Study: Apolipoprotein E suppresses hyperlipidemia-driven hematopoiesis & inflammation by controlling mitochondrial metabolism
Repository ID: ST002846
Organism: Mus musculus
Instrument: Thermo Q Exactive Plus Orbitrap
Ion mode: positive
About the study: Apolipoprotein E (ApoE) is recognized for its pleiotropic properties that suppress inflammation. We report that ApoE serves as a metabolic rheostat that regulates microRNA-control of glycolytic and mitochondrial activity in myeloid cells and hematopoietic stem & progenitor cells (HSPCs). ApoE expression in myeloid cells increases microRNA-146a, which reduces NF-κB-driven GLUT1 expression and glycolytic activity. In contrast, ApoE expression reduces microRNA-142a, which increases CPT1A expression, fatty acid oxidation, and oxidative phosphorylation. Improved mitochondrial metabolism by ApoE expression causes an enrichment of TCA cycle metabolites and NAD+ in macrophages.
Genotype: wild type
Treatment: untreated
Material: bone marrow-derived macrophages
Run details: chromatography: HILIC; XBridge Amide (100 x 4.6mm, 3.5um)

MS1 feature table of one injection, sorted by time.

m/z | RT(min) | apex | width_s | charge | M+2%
279.988 | 13.89 | 9.8e4 | 17 | - | -
326.014 | 13.89 | 9.1e4 | 15 | - | -
183.986 | 13.89 | 7.7e4 | 19 | - | -
84.057 | 13.89 | 6.2e4 | 22 | - | -
242.955 | 13.89 | 6.2e4 | 9 | - | -
206.045 | 13.89 | 5.4e4 | 14 | - | -
105.046 | 13.89 | 5.4e4 | 99 | - | -
606.084 | 14.00 | 1.6e5 | 10 | - | -
290.146 | 14.06 | 1.4e5 | 14 | - | -
278.064 | 14.06 | 6.6e4 | 33 | - | -
160.901 | 14.08 | 7.2e4 | 55 | - | -
261.037 | 14.08 | 6.5e4 | 12 | - | -
433.121 | 14.11 | 6.0e4 | 10 | - | -
599.186 | 14.17 | 2.5e5 | 12 | 1 | -
411.124 | 14.17 | 6.0e4 | 7 | - | -
180.904 | 14.17 | 5.4e4 | 60 | - | -
621.167 | 14.20 | 5.9e4 | 10 | - | -
262.140 | 14.23 | 1.7e5 | 16 | - | -
404.025 | 14.23 | 1.5e5 | 19 | - | -
165.051 | 14.26 | 1.4e6 | 52 | - | -
278.955 | 14.26 | 6.0e4 | 125 | - | -
449.077 | 14.29 | 3.3e5 | 10 | - | -
465.051 | 14.29 | 7.8e4 | 10 | - | -
483.015 | 14.29 | 6.2e4 | 10 | - | -
471.059 | 14.29 | 5.7e4 | 9 | - | -
405.009 | 14.29 | 5.2e4 | 12 | - | -
598.068 | 14.32 | 2.9e5 | 10 | 1 | -
603.023 | 14.32 | 7.5e4 | 10 | - | -
84.057 | 14.32 | 6.5e4 | 34 | - | -
473.135 | 14.32 | 6.3e4 | 15 | - | -
156.077 | 14.34 | 5.2e5 | 15 | - | -
205.155 | 14.34 | 5.2e5 | 19 | 1 | -
351.158 | 14.34 | 5.2e5 | 39 | - | -
375.098 | 14.34 | 4.7e5 | 15 | 1 | 10
395.195 | 14.34 | 3.8e5 | 24 | - | -
225.072 | 14.34 | 3.2e5 | 31 | - | -
402.098 | 14.34 | 2.6e5 | 17 | 1 | -
324.158 | 14.34 | 2.4e5 | 182 | - | -
167.048 | 14.34 | 2.3e5 | 37 | - | -
301.187 | 14.34 | 2.2e5 | 32 | - | -
337.171 | 14.34 | 1.9e5 | 15 | - | -
309.129 | 14.34 | 1.6e5 | 15 | - | -
206.027 | 14.34 | 1.5e5 | 54 | - | -
196.004 | 14.34 | 1.5e5 | 24 | - | -
446.135 | 14.34 | 1.1e5 | 17 | - | -
445.233 | 14.34 | 1.1e5 | 51 | - | -
132.077 | 14.34 | 1.0e5 | 20 | - | -
338.174 | 14.34 | 9.7e4 | 76 | - | -
301.152 | 14.34 | 7.4e4 | 12 | - | -
208.075 | 14.34 | 7.4e4 | 39 | - | -
366.169 | 14.34 | 7.3e4 | 39 | - | -
170.093 | 14.34 | 6.8e4 | 24 | - | -
102.074 | 14.34 | 6.8e4 | 186 | - | -
589.008 | 14.34 | 6.7e4 | 22 | - | -
370.208 | 14.34 | 6.6e4 | 32 | - | -
380.184 | 14.34 | 6.3e4 | 22 | - | -
166.054 | 14.34 | 6.3e4 | 49 | - | -
227.070 | 14.34 | 5.9e4 | 32 | - | -
230.150 | 14.34 | 5.9e4 | 146 | - | -
360.087 | 14.34 | 5.7e4 | 10 | - | -
139.018 | 14.34 | 5.7e4 | 46 | - | -
294.074 | 14.34 | 5.4e4 | 20 | - | -
671.003 | 14.34 | 5.3e4 | 24 | - | -
277.071 | 14.34 | 5.1e4 | 19 | - | -
98.071 | 14.34 | 5.0e4 | 111 | - | -
189.135 | 14.37 | 8.7e5 | 17 | 1 | -
175.108 | 14.37 | 5.4e5 | 14 | - | -
206.077 | 14.37 | 5.3e5 | 36 | - | -
222.005 | 14.37 | 5.3e5 | 131 | 1 | -
570.998 | 14.37 | 3.8e5 | 22 | 1 | 17
422.195 | 14.37 | 3.7e5 | 29 | - | -
375.224 | 14.37 | 3.1e5 | 10 | - | -
199.999 | 14.37 | 2.7e5 | 36 | - | -
567.942 | 14.37 | 2.2e5 | 27 | - | -
190.107 | 14.37 | 2.0e5 | 14 | - | -
166.051 | 14.37 | 1.8e5 | 39 | - | -
187.061 | 14.37 | 1.7e5 | 194 | - | -
224.088 | 14.37 | 1.6e5 | 29 | - | -
506.278 | 14.37 | 1.4e5 | 37 | - | -
193.118 | 14.37 | 1.0e5 | 180 | - | -
237.979 | 14.37 | 1.0e5 | 63 | - | -
573.949 | 14.37 | 1.0e5 | 25 | - | -
589.992 | 14.37 | 9.9e4 | 24 | - | -
226.048 | 14.37 | 9.6e4 | 25 | - | -
546.999 | 14.37 | 9.4e4 | 22 | - | -
60.064 | 14.37 | 9.3e4 | 194 | - | -
303.066 | 14.37 | 6.5e4 | 20 | - | -
185.059 | 14.37 | 6.5e4 | 41 | - | -
546.962 | 14.37 | 6.5e4 | 36 | - | -
228.105 | 14.37 | 5.7e4 | 87 | - | -
466.232 | 14.37 | 5.6e4 | 19 | - | -
180.063 | 14.37 | 5.2e4 | 118 | - | -
218.186 | 14.37 | 5.0e4 | 27 | - | -
586.976 | 14.40 | 1.2e5 | 24 | - | -
252.144 | 14.40 | 1.0e5 | 19 | - | -
187.058 | 14.40 | 9.1e4 | 254 | - | -
124.024 | 14.40 | 7.6e4 | 29 | - | -
208.118 | 14.40 | 6.6e4 | 31 | - | -
319.161 | 14.40 | 5.3e4 | 12 | - | -
507.971 | 14.40 | 5.1e4 | 10 | - | -
508.042 | 14.43 | 7.5e4 | 24 | - | -
286.249 | 14.43 | 6.1e4 | 196 | - | -
547.958 | 14.43 | 5.4e4 | 27 | - | -
545.959 | 14.46 | 6.5e5 | 27 | - | -
551.969 | 14.46 | 4.0e5 | 25 | 1 | -
444.031 | 14.46 | 2.8e5 | 20 | - | -
649.021 | 14.46 | 1.3e5 | 24 | - | -
214.647 | 14.46 | 1.1e5 | 20 | - | -
396.198 | 14.46 | 7.2e4 | 31 | - | -
352.162 | 14.46 | 6.7e4 | 68 | - | -
423.198 | 14.46 | 6.1e4 | 27 | - | -
240.976 | 14.46 | 5.5e4 | 19 | - | -
242.642 | 14.49 | 5.4e5 | 13 | 2 | -
194.118 | 14.49 | 4.6e5 | 249 | - | -
484.276 | 14.49 | 3.3e5 | 13 | 1 | -
188.055 | 14.49 | 8.9e4 | 182 | - | -
428.286 | 14.49 | 6.7e4 | 19 | - | -
152.071 | 14.49 | 5.4e4 | 151 | - | -
225.189 | 14.49 | 5.3e4 | 180 | - | -
260.186 | 14.51 | 1.4e5 | 17 | - | -
425.044 | 14.51 | 1.1e5 | 32 | - | -
84.057 | 14.51 | 7.1e4 | 32 | - | -
175.126 | 14.54 | 3.9e5 | 19 | - | -
247.184 | 14.54 | 3.2e5 | 20 | - | -
180.978 | 14.54 | 1.2e5 | 101 | - | -
223.058 | 14.54 | 1.0e5 | 44 | - | -
133.097 | 14.57 | 1.4e6 | 37 | 1 | -
101.071 | 14.57 | 1.3e6 | 113 | - | -
116.071 | 14.57 | 1.3e6 | 213 | - | -
170.129 | 14.57 | 3.6e5 | 331 | - | -
130.097 | 14.57 | 2.6e5 | 34 | - | -
682.113 | 14.57 | 2.2e5 | 15 | 1 | -
261.194 | 14.57 | 1.9e5 | 15 | - | -
199.001 | 14.57 | 1.5e5 | 161 | - | -
508.017 | 14.57 | 1.2e5 | 8 | - | -
704.094 | 14.57 | 8.8e4 | 13 | - | -
508.034 | 14.57 | 7.4e4 | 22 | - | -
243.074 | 14.57 | 7.1e4 | 15 | - | -
589.923 | 14.57 | 7.0e4 | 29 | - | -
282.179 | 14.57 | 6.3e4 | 15 | - | -
156.113 | 14.57 | 5.3e4 | 93 | - | -
218.033 | 14.57 | 5.2e4 | 41 | - | -
197.101 | 14.60 | 1.3e6 | 24 | 1 | -
176.116 | 14.60 | 1.0e6 | 32 | 1 | -
175.127 | 14.60 | 5.2e5 | 20 | - | -
179.128 | 14.60 | 2.1e5 | 20 | - | -
158.092 | 14.60 | 2.1e5 | 30 | - | -
294.173 | 14.60 | 2.0e5 | 240 | - | -
235.057 | 14.60 | 1.0e5 | 22 | - | -
175.600 | 14.60 | 7.7e4 | 22 | - | -
268.163 | 14.60 | 6.9e4 | 17 | - | -
175.103 | 14.60 | 6.9e4 | 12 | - | -
219.083 | 14.63 | 1.4e5 | 20 | - | -
175.129 | 14.63 | 1.4e5 | 39 | - | -
174.044 | 14.63 | 9.5e4 | 17 | - | -
176.203 | 14.63 | 9.4e4 | 15 | - | -
175.132 | 14.63 | 9.4e4 | 30 | - | -
83.063 | 14.63 | 6.7e4 | 31 | - | -
189.069 | 14.63 | 5.6e4 | 165 | - | -
211.273 | 14.63 | 5.0e4 | 25 | - | -
213.075 | 14.65 | 4.0e5 | 24 | - | -
558.159 | 14.65 | 1.9e5 | 12 | - | -
174.638 | 14.65 | 7.6e4 | 27 | - | -
175.134 | 14.65 | 7.2e4 | 12 | - | -
175.100 | 14.65 | 5.6e4 | 22 | - | -
175.038 | 14.68 | 1.3e5 | 27 | - | -
130.086 | 14.71 | 1.5e6 | 5 | - | -
74.096 | 14.71 | 7.0e5 | 173 | - | -
766.062 | 14.71 | 9.1e4 | 10 | - | -
190.156 | 14.71 | 5.1e4 | 22 | - | -
744.082 | 14.74 | 6.5e5 | 10 | 1 | -
175.113 | 14.74 | 4.5e5 | 29 | - | -
175.203 | 14.74 | 1.1e5 | 10 | - | -
175.092 | 14.74 | 8.8e4 | 27 | - | -
175.116 | 14.77 | 1.1e6 | 17 | - | -
378.114 | 14.77 | 6.1e4 | 10 | - | -
112.896 | 14.79 | 1.5e5 | 34 | - | -
175.035 | 14.79 | 9.7e4 | 27 | - | -
654.107 | 14.82 | 3.0e5 | 13 | 1 | -
200.997 | 14.82 | 7.5e4 | 101 | - | -
640.044 | 14.82 | 6.1e4 | 8 | - | -
84.081 | 14.85 | 5.3e5 | 8 | - | -
169.095 | 14.85 | 7.6e4 | 15 | - | -
147.049 | 14.85 | 7.5e4 | 27 | - | -
160.181 | 14.85 | 5.7e4 | 20 | - | -
191.077 | 14.88 | 4.2e5 | 12 | - | -
147.106 | 14.88 | 3.2e5 | 15 | - | -
147.118 | 14.88 | 2.8e5 | 10 | - | -
207.051 | 14.88 | 1.7e5 | 12 | - | -
147.121 | 14.88 | 1.3e5 | 24 | - | -
245.081 | 14.88 | 1.0e5 | 13 | - | -
676.089 | 14.88 | 8.8e4 | 13 | - | -
229.103 | 14.88 | 8.5e4 | 25 | - | -
286.107 | 14.88 | 8.4e4 | 12 | - | -
130.081 | 14.88 | 8.2e4 | 22 | - | -
288.132 | 14.88 | 7.9e4 | 12 | - | -
130.090 | 14.88 | 7.7e4 | 10 | - | -
147.092 | 14.88 | 6.8e4 | 27 | - | -
147.133 | 14.88 | 5.4e4 | 22 | - | -
158.165 | 14.91 | 5.4e5 | 250 | 1 | -
